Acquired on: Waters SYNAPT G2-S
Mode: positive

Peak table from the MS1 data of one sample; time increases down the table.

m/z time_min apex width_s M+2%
162.103 1.28 5.7e2 5 -
414.198 1.30 1.3e3 4 -
356.181 1.30 8.3e2 8 -
384.187 1.30 8.2e2 4 -
121.065 1.30 7.8e2 4 -
226.069 1.32 5.5e3 3 -
162.022 1.32 4.7e3 5 -
313.151 1.32 1.3e3 12 -
186.022 1.32 7.8e2 12 -
315.166 1.32 7.0e2 5 -
141.066 1.32 5.3e2 6 -
295.129 1.33 7.3e3 5 -
161.071 1.33 5.2e3 6 -
136.076 1.33 4.6e3 5 -
198.076 1.33 4.4e3 5 -
195.077 1.33 3.3e3 5 -
449.118 1.33 3.1e3 5 -
293.114 1.33 2.9e3 4 -
160.076 1.33 2.8e3 5 -
296.160 1.33 2.7e3 4 -
134.061 1.33 2.3e3 6 -
307.060 1.33 2.2e3 8 -
180.066 1.33 2.0e3 6 -
188.092 1.33 1.7e3 4 -
425.203 1.33 1.7e3 5 -
228.086 1.33 1.6e3 7 -
316.139 1.33 1.2e3 7 -
289.089 1.33 1.2e3 10 -
279.094 1.33 1.1e3 24 -
223.144 1.33 6.9e2 9 -
253.119 1.33 6.4e2 5 -
270.144 1.33 4.8e2 7 -
179.119 1.33 4.0e2 10 -
226.119 1.35 6.1e3 5 -
265.085 1.35 4.8e3 5 -
174.149 1.35 4.8e3 5 -
187.107 1.35 3.4e3 5 -
145.050 1.35 2.7e3 6 -
399.126 1.35 2.2e3 9 -
137.060 1.35 1.9e3 5 -
220.064 1.35 1.7e3 4 -
147.045 1.35 1.7e3 4 -
244.130 1.35 1.7e3 4 -
327.166 1.35 1.2e3 10 -
241.082 1.35 9.0e2 5 -
252.089 1.35 8.2e2 6 -
222.075 1.35 7.5e2 8 -
280.093 1.35 5.7e2 8 -
403.116 1.35 5.3e2 6 -
238.119 1.38 4.9e3 5 -
251.102 1.38 4.8e3 7 -
175.108 1.38 4.3e3 4 -
584.266 1.38 4.0e3 5 -
254.161 1.38 2.9e3 6 -
255.135 1.38 2.4e3 5 -
183.113 1.38 2.4e3 5 -
185.092 1.38 2.4e3 5 -
139.087 1.38 2.3e3 5 -
167.071 1.38 2.3e3 7 -
310.176 1.38 2.2e3 9 -
137.108 1.38 2.0e3 6 -
171.113 1.38 1.9e3 10 -
280.166 1.38 1.8e3 10 -
129.103 1.38 1.7e3 9 -
130.087 1.38 1.3e3 6 -
191.082 1.38 1.2e3 10 -
153.066 1.38 1.2e3 6 -
195.065 1.38 1.1e3 9 -
123.056 1.38 1.0e3 5 -
165.066 1.38 9.5e2 11 -
209.081 1.38 8.6e2 8 -
308.123 1.38 6.6e2 6 -
237.086 1.38 6.4e2 15 -
309.164 1.38 5.5e2 10 -
179.081 1.38 5.0e2 11 -
350.123 1.40 7.3e3 7 -
225.124 1.40 6.6e3 5 -
282.147 1.40 6.3e3 6 -
136.062 1.40 5.0e3 7 -
196.097 1.40 4.6e3 3 -
210.076 1.40 3.9e3 5 -
323.161 1.40 2.1e3 6 -
198.112 1.40 2.1e3 6 -
216.087 1.40 2.1e3 6 -
241.118 1.40 1.8e3 9 -
214.119 1.40 1.5e3 8 -
125.071 1.40 1.3e3 9 -
138.055 1.40 1.1e3 15 -
382.114 1.40 1.0e3 12 -
247.075 1.40 7.8e2 13 -
229.068 1.40 6.4e2 8 -
240.134 1.40 4.0e2 7 -
162.022 1.41 6.1e3 3 -
268.165 1.41 5.5e3 3 -
194.104 1.41 4.9e3 6 -
598.283 1.41 4.0e3 6 -
236.067 1.41 3.8e3 7 -
118.086 1.41 2.7e3 7 -
230.102 1.41 2.6e3 6 -
215.139 1.41 2.1e3 11 -
136.040 1.41 1.6e3 6 -
190.053 1.41 1.3e3 10 -
332.170 1.41 1.1e3 4 -
383.193 1.41 1.1e3 4 -
241.131 1.41 7.9e2 9 -
168.102 1.41 7.6e2 10 -
126.023 1.41 7.1e2 8 -
234.077 1.41 6.2e2 8 -
279.100 1.43 6.6e3 3 -
194.067 1.43 5.5e3 5 -
163.087 1.43 5.3e3 4 -
150.057 1.43 5.0e3 4 -
354.129 1.43 4.9e3 3 -
212.091 1.43 4.7e3 5 -
211.108 1.43 4.4e3 8 -
247.108 1.43 3.2e3 5 -
213.087 1.43 3.0e3 4 -
272.112 1.43 2.8e3 8 -
553.262 1.43 2.6e3 4 -
257.113 1.43 2.5e3 7 -
193.098 1.43 1.8e3 8 -
198.124 1.43 1.3e3 6 -
202.017 1.43 1.0e3 9 -
327.117 1.43 4.7e2 8 -
171.065 1.45 6.8e3 3 -
290.150 1.45 6.1e3 6 -
311.074 1.45 5.2e3 4 -
384.082 1.45 4.9e3 3 -
182.081 1.45 4.5e3 9 -
122.060 1.45 3.4e3 4 -
289.049 1.45 3.0e3 3 -
243.043 1.45 3.0e3 3 -
188.035 1.45 2.7e3 4 -
261.088 1.45 1.8e3 4 -
408.186 1.45 1.7e3 3 -
245.097 1.45 1.6e3 5 -
271.039 1.45 1.3e3 11 -
139.039 1.45 1.2e3 11 -
111.044 1.45 1.1e3 8 -
156.102 1.47 7.3e3 4 -
160.042 1.47 5.6e3 3 -
292.118 1.47 5.2e3 3 -
311.160 1.47 4.8e3 7 -
328.140 1.47 4.4e3 3 -
285.146 1.47 4.2e3 4 -
178.086 1.47 3.2e3 5 -
204.069 1.47 3.1e3 5 -
312.157 1.47 2.5e3 4 -
144.102 1.47 2.5e3 4 -
208.097 1.47 2.2e3 10 -
221.129 1.47 2.1e3 6 -
200.092 1.47 2.0e3 12 -
214.107 1.47 1.6e3 6 -
384.187 1.47 1.6e3 4 -
284.110 1.47 1.4e3 8 -
158.060 1.47 1.2e3 6 -
210.112 1.48 6.6e3 4 -
209.093 1.48 6.4e3 6 -
375.224 1.48 5.5e3 4 -
271.129 1.48 5.4e3 3 -
283.110 1.48 4.5e3 4 -
334.186 1.48 4.4e3 3 -
289.140 1.48 4.1e3 7 -
256.118 1.48 3.5e3 6 -
190.087 1.48 3.2e3 5 -
194.117 1.48 3.0e3 6 -
180.066 1.48 2.9e3 7 -
262.165 1.48 1.9e3 5 -
257.061 1.48 1.7e3 4 -
282.097 1.48 1.6e3 5 -
317.129 1.48 1.5e3 5 -
182.118 1.48 9.8e2 14 -
241.155 1.50 7.2e3 4 -
183.065 1.50 6.5e3 5 -
165.055 1.50 5.2e3 7 -
313.139 1.50 4.8e3 4 -
124.076 1.50 4.6e3 6 -
142.087 1.50 4.5e3 5 -
309.143 1.50 4.5e3 6 -
136.076 1.50 4.0e3 4 -
112.076 1.50 3.5e3 4 -
340.187 1.50 3.4e3 5 -
239.139 1.50 3.4e3 8 -
199.145 1.50 3.2e3 4 -
138.092 1.50 2.8e3 5 -
176.071 1.50 2.4e3 6 -
360.129 1.50 2.4e3 5 -
257.149 1.50 2.4e3 9 -
159.029 1.50 2.3e3 9 -
294.181 1.50 2.3e3 8 -
368.095 1.50 1.5e3 5 -
338.171 1.50 1.4e3 5 -
303.102 1.50 8.7e2 9 -
283.129 1.52 7.1e3 6 -
304.165 1.52 4.2e3 3 -
170.082 1.52 4.1e3 5 -
183.077 1.52 3.8e3 4 -
301.139 1.52 3.3e3 4 -
272.125 1.52 3.1e3 3 -
249.124 1.52 1.9e3 4 -
326.171 1.52 1.7e3 6 -
248.114 1.52 1.7e3 5 -
333.147 1.52 1.2e3 9 -
139.087 1.52 9.0e2 6 -
324.155 1.52 7.7e2 12 -
232.119 1.52 6.0e2 5 -
288.086 1.52 4.6e2 5 -
225.076 1.52 4.1e2 9 -
167.082 1.53 5.6e3 5 -
336.155 1.53 5.3e3 3 -
121.029 1.53 4.6e3 7 -
295.127 1.53 4.3e3 4 -
296.161 1.53 4.0e3 5 -
154.087 1.53 3.5e3 4 -
282.181 1.53 3.5e3 5 -
295.165 1.53 3.4e3 4 -
216.088 1.53 2.7e3 4 -
180.102 1.53 2.6e3 5 -
339.069 1.53 2.4e3 8 -
321.075 1.53 2.2e3 3 -
207.112 1.53 2.0e3 5 -
194.081 1.53 1.5e3 13 -
165.102 1.53 1.2e3 14 -
181.050 1.53 1.1e3 9 -
252.124 1.53 8.0e2 11 -
264.088 1.53 7.5e2 4 -
126.055 1.55 4.3e3 7 -
151.087 1.55 4.0e3 4 -
136.040 1.55 3.7e3 7 -
152.107 1.55 3.6e3 6 -
114.066 1.55 2.5e3 19 -
331.150 1.55 2.5e3 3 -
364.138 1.55 2.3e3 4 -
300.155 1.55 1.7e3 5 -
285.143 1.55 1.7e3 5 -
292.166 1.55 1.6e3 11 -
169.050 1.55 1.2e3 8 -
166.050 1.55 6.8e2 10 -
335.124 1.55 5.8e2 7 -
193.085 1.55 5.4e2 7 -
168.066 1.57 2.7e3 5 -
238.108 1.57 2.4e3 6 -
315.154 1.57 1.8e3 6 -
292.084 1.57 1.6e3 7 -
176.107 1.57 1.5e3 13 -
174.092 1.57 1.5e3 7 -
218.047 1.57 1.5e3 5 -
219.078 1.57 1.3e3 10 -
222.113 1.57 1.0e3 18 -
289.084 1.57 9.2e2 12 -
299.160 1.59 6.6e3 3 -
174.058 1.59 5.8e3 3 -
140.107 1.59 5.2e3 4 -
245.149 1.59 4.8e3 4 -
195.113 1.59 4.6e3 7 -
224.128 1.59 4.4e3 6 -
229.118 1.59 3.3e3 11 -
226.120 1.59 2.5e3 7 -
196.061 1.59 2.0e3 4 -
269.111 1.59 1.9e3 4 -
349.140 1.59 1.7e3 4 -
307.129 1.59 1.4e3 14 -
192.066 1.59 1.2e3 10 -
367.151 1.59 1.1e3 13 -
193.134 1.59 1.1e3 9 -
379.150 1.59 1.0e3 4 -
308.197 1.59 9.3e2 12 -
275.106 1.59 7.4e2 9 -
341.170 1.59 6.5e2 13 -
294.134 1.59 5.6e2 7 -
269.150 1.60 7.3e3 11 -
132.102 1.60 6.2e3 6 -
251.102 1.60 3.3e3 6 -
186.113 1.60 2.9e3 6 -
241.071 1.60 2.5e3 3 -
208.060 1.60 2.0e3 6 -
268.131 1.60 2.0e3 6 -
164.107 1.60 1.9e3 6 -
306.145 1.60 1.8e3 9 -
171.114 1.60 1.8e3 13 -
335.168 1.60 1.3e3 7 -
236.092 1.62 6.9e3 6 -
151.039 1.62 5.1e3 7 -
179.071 1.62 5.0e3 6 -
286.140 1.62 5.0e3 6 -
366.115 1.62 4.9e3 9 -
255.134 1.62 4.5e3 5 -
213.123 1.62 4.1e3 5 -
206.118 1.62 3.7e3 6 -
197.092 1.62 3.0e3 9 -
198.124 1.62 2.9e3 7 -
205.097 1.62 2.7e3 6 -
253.119 1.62 2.4e3 11 -
223.144 1.62 2.3e3 8 -
165.093 1.62 2.1e3 5 -
293.114 1.62 1.9e3 7 -
197.081 1.62 1.8e3 8 -
292.121 1.62 6.5e2 16 -
183.101 1.62 6.3e2 20 -
207.065 1.65 5.6e3 6 -
198.077 1.65 4.1e3 5 -
313.139 1.65 4.1e3 7 -
130.050 1.65 3.6e3 8 -
167.118 1.65 3.5e3 6 -
258.081 1.65 3.2e3 4 -
336.157 1.65 2.9e3 5 -
140.071 1.65 2.9e3 6 -
318.166 1.65 2.6e3 7 -
301.176 1.65 1.6e3 12 -
125.097 1.65 1.4e3 6 -
187.110 1.65 1.2e3 8 -
235.144 1.65 7.8e2 9 -
242.103 1.65 7.8e2 14 -
363.155 1.65 7.1e2 9 -
260.094 1.65 6.8e2 11 -
376.170 1.65 6.8e2 8 -
302.103 1.65 6.0e2 7 -
145.065 1.65 5.4e2 22 -
281.150 1.67 5.9e3 5 -
265.118 1.67 5.4e3 3 -
133.086 1.67 3.8e3 10 -
287.160 1.67 3.6e3 5 -
250.144 1.67 3.5e3 8 -
148.112 1.67 3.5e3 7 -
155.071 1.67 3.2e3 6 -
134.061 1.67 3.2e3 6 -
276.180 1.67 3.1e3 5 -
239.139 1.67 2.9e3 5 -
261.144 1.67 2.7e3 7 -
178.086 1.67 2.7e3 6 -
348.070 1.67 2.7e3 7 -
219.114 1.67 2.6e3 6 -
211.144 1.67 2.3e3 5 -
177.112 1.67 2.2e3 13 -
123.044 1.67 2.1e3 6 -
277.118 1.67 2.0e3 11 -
359.131 1.67 1.4e3 5 -
308.119 1.67 1.1e3 7 -
232.098 1.67 8.6e2 10 -
125.060 1.67 8.6e2 13 -
217.097 1.67 8.2e2 10 -
181.134 1.67 7.5e2 17 -
309.181 1.67 7.2e2 9 -
202.086 1.67 4.9e2 9 -
196.097 1.68 5.6e3 4 -
152.071 1.68 4.6e3 4 -
338.134 1.68 3.8e3 4 -
110.061 1.68 3.1e3 5 -
254.150 1.68 2.3e3 6 -
168.102 1.68 2.0e3 4 -
155.118 1.68 1.8e3 8 -
207.076 1.68 1.6e3 5 -
191.118 1.68 1.5e3 8 -
179.082 1.68 1.3e3 11 -
261.125 1.68 1.1e3 4 -
379.065 1.68 7.1e2 10 -
237.074 1.68 6.8e2 6 -
170.081 1.68 6.2e2 8 -
447.092 1.70 6.4e3 3 -
244.154 1.70 6.2e3 7 -
271.060 1.70 4.4e3 5 -
224.092 1.70 3.9e3 5 -
107.049 1.70 3.4e3 4 -
183.113 1.70 3.3e3 3 -
245.161 1.70 3.2e3 4 -
623.124 1.70 2.7e3 4 -
310.147 1.70 2.2e3 5 -
246.077 1.70 1.6e3 7 -
252.160 1.70 8.6e2 9 -
329.110 1.72 5.7e3 4 -
360.129 1.72 5.6e3 6 -
166.087 1.72 5.0e3 7 -
316.175 1.72 5.0e3 3 -
401.238 1.72 4.9e3 4 -
401.181 1.72 2.1e3 4 -
220.063 1.72 1.9e3 7 -
351.106 1.72 1.5e3 6 -
311.112 1.72 1.4e3 4 -
141.019 1.72 8.9e2 13 -
252.086 1.72 5.8e2 10 -
214.144 1.73 5.8e3 9 -
362.217 1.73 5.8e3 7 -
231.170 1.73 5.7e3 5 -
223.096 1.73 5.5e3 5 -
343.150 1.73 4.5e3 7 -
181.086 1.73 3.9e3 4 -
116.050 1.73 3.5e3 6 -
241.107 1.73 3.4e3 5 -
283.129 1.73 3.1e3 4 -
208.060 1.73 2.7e3 4 -
167.071 1.73 2.0e3 6 -
423.220 1.73 1.9e3 4 -
212.128 1.73 9.7e2 6 -
188.107 1.73 5.0e2 9 -
272.094 1.75 7.4e3 4 -
120.081 1.75 4.5e3 16 -
357.133 1.75 4.0e3 5 -
121.065 1.75 3.9e3 8 -
325.089 1.75 2.4e3 9 -
273.076 1.75 2.4e3 4 -
